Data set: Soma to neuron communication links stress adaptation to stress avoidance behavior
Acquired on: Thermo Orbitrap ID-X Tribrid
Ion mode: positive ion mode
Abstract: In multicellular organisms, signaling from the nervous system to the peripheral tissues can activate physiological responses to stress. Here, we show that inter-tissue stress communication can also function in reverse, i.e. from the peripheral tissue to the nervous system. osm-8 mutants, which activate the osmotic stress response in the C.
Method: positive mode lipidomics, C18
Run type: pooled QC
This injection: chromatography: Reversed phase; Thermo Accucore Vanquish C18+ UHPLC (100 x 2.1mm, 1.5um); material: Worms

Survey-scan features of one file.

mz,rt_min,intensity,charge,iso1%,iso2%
1478.113,11.25,1.6e5,1,96,-
819.588,11.27,2.3e5,-,-,-
717.591,11.30,1.1e6,1,51,11
1442.022,11.30,1.7e5,1,114,-
784.547,11.32,1.1e6,-,-,-
778.538,11.32,9.5e5,1,50,-
784.523,11.32,3.4e5,1,48,-
1498.085,11.32,2.6e5,1,67,-
784.510,11.32,1.6e5,-,-,-
901.700,11.32,1.5e5,1,53,-
1474.085,11.35,9.9e5,1,92,48
680.525,11.35,8.8e5,1,44,14
871.690,11.35,2.6e5,1,66,-
784.623,11.37,8.9e5,1,52,-
784.537,11.37,7.2e5,1,53,-
784.645,11.37,5.1e5,1,41,-
796.078,11.37,3.8e5,-,-,-
1187.866,11.37,2.1e5,1,29,-
746.525,11.37,2.1e5,-,-,-
885.706,11.37,1.6e5,1,68,-
1168.859,11.37,1.5e5,-,-,-
1492.132,11.40,7.8e5,1,89,41
1436.069,11.40,1.9e5,1,108,49
776.569,11.40,1.6e5,2,138,-
768.552,11.42,1.1e6,1,53,-
794.570,11.42,7.4e5,1,65,-
804.622,11.42,7.0e5,1,47,13
822.541,11.42,1.8e5,1,66,-
455.410,11.42,1.5e5,-,-,-
749.615,11.42,1.5e5,1,41,-
828.551,11.48,2.2e5,1,54,-
864.623,11.50,2.8e5,-,-,-
738.505,11.50,1.4e5,-,-,-
758.605,11.53,4.9e5,-,-,-
1448.070,11.53,2.0e5,1,73,-
793.556,11.53,2.0e5,-,-,-
1486.085,11.58,6.0e5,1,105,49
759.527,11.58,3.0e5,1,19,-
845.674,11.58,2.4e5,1,49,-
844.582,11.58,1.9e5,1,62,-
796.525,11.58,1.6e5,1,59,-
770.061,11.60,2.8e5,-,-,-
758.510,11.60,1.9e5,1,55,-
759.608,11.60,1.8e5,-,-,-
1498.085,11.63,2.7e5,1,91,-
614.572,11.63,2.1e5,1,41,-
751.620,11.65,5.2e5,1,48,-
830.638,11.65,5.0e5,1,50,-
413.266,11.65,1.8e5,1,39,-
750.544,11.65,1.8e5,1,46,-
778.574,11.65,1.8e5,-,-,-
408.259,11.68,2.6e5,-,-,-
448.291,11.68,2.6e5,1,23,-
334.223,11.68,2.2e5,-,-,-
348.238,11.68,1.8e5,-,-,-
352.233,11.68,1.7e5,-,-,-
462.306,11.68,1.6e5,-,-,-
386.254,11.68,1.5e5,-,-,-
436.342,11.70,5.8e5,1,33,-
744.554,11.70,5.8e5,1,40,-
720.554,11.70,5.2e5,1,43,-
782.570,11.70,4.6e5,-,-,-
628.551,11.70,4.5e5,1,37,-
346.222,11.70,4.1e5,-,-,-
406.244,11.70,3.9e5,-,-,-
364.233,11.70,3.4e5,-,-,-
420.259,11.70,3.2e5,-,-,-
390.249,11.70,3.1e5,-,-,-
350.217,11.70,2.9e5,-,-,-
392.264,11.70,2.5e5,-,-,-
360.238,11.70,1.9e5,-,-,-
478.301,11.70,1.7e5,-,-,-
290.196,11.70,1.7e5,-,-,-
788.520,11.70,1.6e5,-,-,-
604.494,11.70,1.6e5,-,-,-
616.588,11.73,1.7e6,1,40,11
433.477,11.73,1.7e6,1,36,4
599.561,11.73,1.5e6,1,39,-
818.567,11.73,1.1e6,1,56,-
671.594,11.73,8.0e5,1,44,-
644.619,11.73,7.8e5,1,46,-
854.638,11.73,7.4e5,1,62,14
690.507,11.73,6.5e5,1,46,14
621.543,11.73,4.6e5,1,42,-
792.552,11.73,2.0e5,-,-,-
642.603,11.73,2.0e5,1,36,-
796.634,11.73,1.6e5,-,-,-
635.522,11.75,8.8e5,1,39,-
547.399,11.75,4.5e5,1,38,-
451.487,11.75,3.7e5,1,41,-
1409.118,11.75,3.5e5,1,100,49
856.582,11.75,3.3e5,1,42,-
892.653,11.75,3.0e5,1,61,-
828.622,11.75,1.7e5,-,-,-
800.519,11.75,1.4e5,-,-,-
441.467,11.78,1.0e6,1,32,-
656.582,11.78,8.1e5,1,45,-
700.645,11.78,5.5e5,1,42,-
1388.129,11.78,5.4e5,1,80,42
732.554,11.78,4.6e5,1,50,-
405.446,11.78,4.5e5,1,34,-
1421.117,11.78,3.1e5,1,66,58
1243.099,11.78,2.4e5,1,84,-
714.660,11.78,1.8e5,-,-,-
1366.146,11.80,1.5e6,1,90,40
753.555,11.80,3.6e5,-,-,-
423.456,11.80,1.6e5,-,-,-
753.658,11.83,9.4e5,1,38,-
753.649,11.83,7.9e5,1,41,-
753.568,11.83,7.5e5,1,43,-
1499.175,11.83,4.8e5,-,-,-
753.543,11.83,2.4e5,-,-,-
764.604,11.86,3.7e5,2,74,-
840.718,11.86,2.8e5,1,60,-
854.733,11.86,2.0e5,1,69,-
680.525,11.88,9.4e5,1,41,13
830.567,11.88,8.8e5,1,40,-
866.638,11.88,5.3e5,1,49,-
751.601,11.88,3.2e5,-,-,-
791.569,11.88,1.6e5,1,59,-
819.588,11.91,1.5e5,-,-,-
1469.129,11.93,2.4e5,1,134,38
630.509,11.96,2.5e5,1,49,-
582.473,11.96,2.2e5,1,44,-
728.523,11.98,1.6e6,1,42,12
738.504,11.98,1.9e5,-,-,-
522.488,11.98,1.6e5,-,-,-
807.589,11.98,1.5e5,-,-,-
868.653,12.01,1.7e6,1,55,16
1488.100,12.01,4.0e5,-,-,-
1490.107,12.01,2.1e5,-,-,-
1432.038,12.01,2.0e5,1,69,-
1458.053,12.03,2.4e5,1,136,63
779.627,12.03,1.5e5,-,-,-
880.654,12.06,1.1e6,1,52,19
844.582,12.06,1.0e6,1,55,17
810.561,12.06,2.4e5,1,58,-
1484.069,12.08,5.9e5,1,95,41
764.520,12.11,4.1e5,1,54,-
1446.054,12.11,2.9e5,1,79,47
780.590,12.13,5.0e5,1,55,19
1476.101,12.13,3.6e5,1,85,-
766.539,12.16,4.9e5,1,47,-
756.551,12.16,3.3e5,1,49,-
792.622,12.16,2.8e5,1,46,-
524.504,12.16,2.3e5,1,33,-
726.505,12.16,1.5e5,1,36,-
731.606,12.18,2.7e5,1,43,-
374.254,12.18,2.0e5,-,-,-
567.911,12.18,1.7e5,-,-,-
346.222,12.21,4.2e5,-,-,-
364.233,12.21,4.0e5,1,11,-
406.244,12.21,3.9e5,1,19,-
350.217,12.21,3.7e5,-,-,-
782.569,12.21,3.6e5,-,-,-
404.264,12.21,3.3e5,1,22,-
806.569,12.21,3.0e5,1,48,-
448.291,12.21,2.8e5,1,20,-
334.223,12.21,2.8e5,-,-,-
413.266,12.21,2.5e5,1,33,-
306.191,12.21,2.3e5,-,-,-
360.238,12.21,2.1e5,-,-,-
348.238,12.21,2.1e5,-,-,-
388.270,12.21,2.0e5,-,-,-
352.233,12.21,2.0e5,-,-,-
596.540,12.21,1.9e5,-,-,-
418.280,12.21,1.8e5,-,-,-
388.233,12.21,1.7e5,-,-,-
290.196,12.21,1.7e5,-,-,-
478.301,12.21,1.6e5,-,-,-
436.342,12.24,6.3e5,1,27,-
390.249,12.24,3.8e5,-,-,-
408.259,12.24,2.9e5,-,-,-
392.265,12.24,2.4e5,-,-,-
464.285,12.24,2.0e5,-,-,-
432.296,12.24,1.9e5,-,-,-
446.275,12.24,1.8e5,-,-,-
422.275,12.24,1.7e5,-,-,-
551.482,12.24,1.6e5,-,-,-
768.552,12.26,6.2e5,1,54,-
804.623,12.26,4.5e5,1,59,-
770.570,12.26,2.2e5,1,69,-
780.554,12.26,1.5e5,-,-,-
834.601,12.29,1.2e6,1,58,-
466.462,12.29,2.7e5,-,-,-
738.504,12.29,1.9e5,1,52,-
1488.100,12.34,1.6e6,1,91,39
1476.101,12.34,5.1e5,1,74,36
873.707,12.34,2.4e5,1,57,-
772.658,12.34,2.2e5,-,-,-
783.576,12.36,6.2e5,2,110,-
773.625,12.36,4.9e5,-,-,-
1169.365,12.36,3.3e5,2,164,-
772.539,12.39,1.5e6,1,29,10
772.548,12.39,1.3e6,1,32,11
773.542,12.39,7.4e5,1,19,-
730.538,12.39,6.8e5,1,46,-
859.689,12.39,4.0e5,1,57,17
810.542,12.39,2.9e5,1,52,24
772.511,12.39,2.5e5,1,61,-
772.671,12.39,2.1e5,2,47,-
785.081,12.39,1.6e5,-,-,-
668.618,12.41,3.4e5,1,40,-
613.540,12.41,3.4e5,-,-,-
772.525,12.41,3.1e5,1,57,-
656.583,12.41,2.7e5,1,42,-
405.445,12.41,2.3e5,-,-,-
465.467,12.41,2.2e5,-,-,-
1407.101,12.41,2.1e5,1,91,-
876.570,12.41,2.0e5,1,43,-
795.067,12.41,1.6e5,-,-,-
658.599,12.44,6.1e5,1,41,-
635.522,12.44,4.2e5,1,23,-
671.593,12.44,1.7e5,-,-,-
889.700,12.44,1.6e5,1,77,-
736.528,12.46,1.2e6,1,45,10
678.508,12.46,1.8e5,-,-,-
656.525,12.49,1.5e6,1,46,12
808.585,12.49,5.5e5,1,51,-
762.543,12.49,2.0e5,-,-,-
768.590,12.49,1.9e5,1,46,-
684.556,12.49,1.4e5,1,38,-
792.554,12.51,9.5e5,1,52,-
644.546,12.51,2.8e5,1,44,-
682.540,12.51,2.6e5,1,39,-
396.420,12.51,2.3e5,1,37,-
785.588,12.56,1.5e6,1,29,6
842.637,12.56,1.7e5,1,57,-
853.644,12.56,1.7e5,-,-,-
1041.591,12.56,1.5e5,1,71,49
734.570,12.59,1.5e6,1,46,11
788.520,12.59,6.6e5,1,49,15
711.567,12.62,6.4e5,1,44,9
759.635,12.62,5.3e5,1,48,-
731.606,12.62,3.6e5,1,44,-
1000.564,12.62,2.6e5,1,97,40
1028.595,12.62,1.7e5,1,74,45
629.572,12.62,1.7e5,1,39,-
618.509,12.64,8.5e5,1,38,12
497.529,12.64,3.1e5,1,45,-
781.616,12.64,2.4e5,1,52,-
461.508,12.64,2.4e5,1,39,-
804.692,12.64,1.9e5,1,49,-
776.661,12.64,1.8e5,1,49,-
818.638,12.67,2.1e5,1,52,-
822.560,12.67,1.6e5,-,-,-
844.582,12.69,1.7e6,1,50,14
880.654,12.69,1.4e6,1,56,15
360.238,12.72,2.5e5,1,21,-
822.652,12.72,1.8e5,-,-,-
704.523,12.74,1.4e6,1,46,11
388.270,12.74,2.4e5,-,-,-
378.249,12.74,1.5e5,-,-,-
763.633,12.77,2.8e5,1,50,-
320.207,12.77,2.4e5,-,-,-
374.254,12.77,2.1e5,-,-,-
344.207,12.77,2.0e5,-,-,-
288.181,12.77,1.9e5,-,-,-
790.536,12.77,1.8e5,1,47,-
446.275,12.79,1.7e5,-,-,-
363.221,12.79,1.4e5,-,-,-
848.616,12.82,4.0e5,1,53,-
858.598,12.82,1.7e5,-,-,-
816.623,12.84,3.8e5,1,51,-
376.233,12.84,3.7e5,-,-,-
833.603,12.84,2.6e5,1,58,-
644.525,12.84,1.6e5,-,-,-
803.627,12.84,1.4e5,1,51,-
752.520,12.87,4.6e5,1,48,-
1460.070,12.87,4.3e5,1,85,48
832.583,12.87,3.8e5,1,38,-
868.654,12.87,2.9e5,1,68,-
724.527,12.87,2.5e5,1,50,-
497.529,12.90,9.4e5,1,41,-
629.572,12.90,4.8e5,1,38,-
406.244,12.90,4.4e5,-,-,-
420.259,12.90,3.8e5,1,18,-
770.606,12.90,3.5e5,1,43,-
332.207,12.90,2.6e5,-,-,-
436.254,12.90,2.4e5,1,23,-
1422.054,12.90,2.3e5,1,72,-
348.202,12.90,2.3e5,-,-,-
432.296,12.90,2.1e5,1,27,-
402.249,12.90,2.0e5,-,-,-
462.270,12.90,1.7e5,-,-,-
386.254,12.90,1.5e5,-,-,-
438.270,12.90,1.4e5,-,-,-
646.598,12.92,9.6e5,1,44,12
436.342,12.92,8.1e5,1,28,-
651.554,12.92,6.5e5,1,44,-
346.223,12.92,4.9e5,-,-,-
364.233,12.92,4.4e5,-,-,-
674.630,12.92,4.0e5,1,52,-
404.264,12.92,4.0e5,1,24,-
461.508,12.92,3.9e5,1,35,-
408.259,12.92,3.8e5,-,-,-
350.217,12.92,3.8e5,-,-,-
390.249,12.92,3.8e5,1,21,-
413.266,12.92,3.1e5,1,30,-
306.191,12.92,3.0e5,-,-,-
348.238,12.92,2.7e5,-,-,-
392.264,12.92,2.6e5,1,23,-
352.233,12.92,2.5e5,-,-,-
464.285,12.92,2.5e5,-,-,-
1034.798,12.92,2.1e5,1,70,-
432.259,12.92,2.0e5,-,-,-
462.306,12.92,2.0e5,1,23,-
290.196,12.92,1.9e5,-,-,-
434.275,12.92,1.9e5,-,-,-
422.275,12.92,1.8e5,-,-,-
318.228,12.92,1.7e5,-,-,-
522.327,12.92,1.4e5,-,-,-
754.538,12.95,1.3e6,1,45,12
334.223,12.95,3.3e5,-,-,-
448.291,12.95,3.2e5,-,-,-
782.605,12.95,2.6e5,1,55,-
774.682,12.95,2.1e5,1,50,-
300.181,12.95,2.0e5,-,-,-
478.301,12.95,1.9e5,-,-,-
404.228,12.95,1.8e5,-,-,-
446.311,12.95,1.6e5,-,-,-
406.280,12.95,1.5e5,-,-,-
478.389,12.95,1.5e5,1,49,-
814.573,12.95,1.5e5,-,-,-
738.544,12.97,3.9e5,1,47,-
762.545,12.97,2.6e5,1,65,-
330.228,12.97,1.5e5,-,-,-
761.616,13.00,1.5e6,1,51,-
734.569,13.02,1.5e6,1,48,14
803.592,13.02,2.3e5,1,47,-
1464.100,13.05,3.4e5,1,99,42
726.505,13.05,2.3e5,1,45,-
885.705,13.05,1.5e5,1,58,-
782.567,13.07,1.0e6,1,50,-
818.638,13.07,8.2e5,1,43,12
682.541,13.07,7.4e5,1,52,14
1434.054,13.07,2.6e5,1,91,-
1490.116,13.10,1.0e6,1,94,47
786.639,13.12,7.1e5,1,66,-
1460.068,13.12,3.4e5,1,97,39
760.540,13.12,1.7e5,-,-,-
822.601,13.15,1.6e6,1,55,-
786.538,13.15,2.5e5,1,57,-
785.085,13.15,1.6e5,-,-,-
794.590,13.17,1.7e6,1,45,12
777.565,13.17,2.5e5,1,69,-
903.715,13.17,2.2e5,1,80,-
887.720,13.17,1.9e5,1,60,-
797.591,13.20,3.8e5,2,93,-
873.706,13.20,3.0e5,1,56,-
605.550,13.20,2.9e5,1,42,-
1190.388,13.20,2.1e5,2,124,-
786.525,13.20,2.1e5,-,-,-
824.559,13.20,1.6e5,1,76,-
768.553,13.25,2.4e5,-,-,-
644.525,13.28,1.7e5,-,-,-
1472.068,13.30,1.6e5,1,99,53
692.523,13.35,9.0e5,1,44,9
753.523,13.35,1.5e5,-,-,-
726.543,13.38,7.3e5,1,44,10
793.643,13.40,1.2e6,1,48,13
506.332,13.40,1.5e5,-,-,-
450.270,13.40,1.5e5,-,-,-
332.207,13.43,2.9e5,-,-,-
404.228,13.43,1.9e5,-,-,-
494.296,13.43,1.5e5,-,-,-
394.244,13.43,1.5e5,-,-,-
836.616,13.45,1.4e6,1,51,14
764.559,13.45,8.0e5,1,52,16
748.586,13.45,5.3e5,1,48,-
413.266,13.45,4.3e5,1,29,-
408.259,13.45,3.9e5,-,-,-
448.291,13.45,3.8e5,1,23,-
432.296,13.45,2.2e5,-,-,-
290.196,13.45,1.9e5,-,-,-
406.280,13.45,1.8e5,-,-,-
802.536,13.45,1.7e5,1,56,-
330.191,13.45,1.5e5,-,-,-
341.157,13.45,1.5e5,-,-,-
358.223,13.45,1.4e5,-,-,-
386.254,13.45,1.4e5,-,-,-
350.217,13.48,4.2e5,-,-,-
816.588,13.48,3.6e5,1,46,-
788.581,13.48,3.0e5,1,53,-
380.228,13.48,2.8e5,-,-,-
306.191,13.48,2.8e5,-,-,-
464.285,13.48,2.6e5,1,25,-
805.607,13.48,2.4e5,1,45,-
348.238,13.48,2.4e5,-,-,-
374.254,13.48,2.3e5,-,-,-
434.275,13.48,2.2e5,-,-,-
462.306,13.48,2.2e5,-,-,-
833.639,13.48,2.1e5,1,45,-
422.275,13.48,2.1e5,-,-,-
316.212,13.48,2.0e5,-,-,-
402.249,13.48,2.0e5,-,-,-
787.630,13.48,2.0e5,1,51,-
476.285,13.48,1.9e5,-,-,-
446.311,13.48,1.8e5,1,28,-
462.270,13.48,1.8e5,-,-,-
